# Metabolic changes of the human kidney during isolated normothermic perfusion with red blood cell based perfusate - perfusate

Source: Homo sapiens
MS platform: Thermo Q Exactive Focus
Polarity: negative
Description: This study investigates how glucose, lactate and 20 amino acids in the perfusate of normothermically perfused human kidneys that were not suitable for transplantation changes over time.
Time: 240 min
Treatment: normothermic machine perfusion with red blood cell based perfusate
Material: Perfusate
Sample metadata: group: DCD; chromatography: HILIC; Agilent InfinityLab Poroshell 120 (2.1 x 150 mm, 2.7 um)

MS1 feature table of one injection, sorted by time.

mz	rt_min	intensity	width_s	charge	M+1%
140.973	14.10	3.5e4	5	-	-
78.958	14.12	2.4e5	9	-	-
125.900	14.12	4.0e4	6	-	-
173.282	14.13	3.0e4	10	-	-
172.088	14.14	3.0e4	25	-	-
78.958	14.15	2.3e5	11	-	-
141.061	14.16	3.7e4	9	-	-
76.979	14.16	3.5e4	7	-	-
118.999	14.20	4.3e4	9	-	-
414.858	14.20	3.0e4	33	-	-
221.066	14.20	2.9e4	14	-	-
175.020	14.22	1.9e5	3	-	-
96.977	14.22	6.9e4	6	-	-
130.060	14.23	3.0e4	3	-	-
174.895	14.24	2.2e5	4	-	-
96.977	14.25	7.1e4	1	-	-
109.041	14.25	1.2e5	135	-	-
125.900	14.25	4.9e4	6	-	-
118.999	14.26	5.0e4	5	-	-
98.967	14.26	4.5e4	12	-	-
96.977	14.26	7.2e4	6	-	-
76.970	14.26	6.2e4	14	-	-
156.895	14.27	3.0e4	4	-	-
140.973	14.27	2.7e4	4	-	-
92.034	14.29	2.1e5	144	-	-
125.900	14.29	4.3e4	13	-	-
175.018	14.30	2.3e5	4	-	-
119.069	14.30	5.1e4	6	-	-
78.958	14.32	2.2e5	7	-	-
174.893	14.33	2.1e5	4	-	-
119.000	14.33	4.9e4	4	-	-
175.020	14.34	1.9e5	2	-	-
119.070	14.34	4.2e4	2	-	-
115.007	14.35	2.3e5	2	-	-
111.000	14.35	5.7e4	62	-	-
78.958	14.36	2.2e5	7	-	-
96.977	14.39	6.2e4	3	-	-
115.007	14.40	2.4e5	4	-	-
272.924	14.40	1.1e5	176	-	-
332.909	14.40	9.9e4	177	-	-
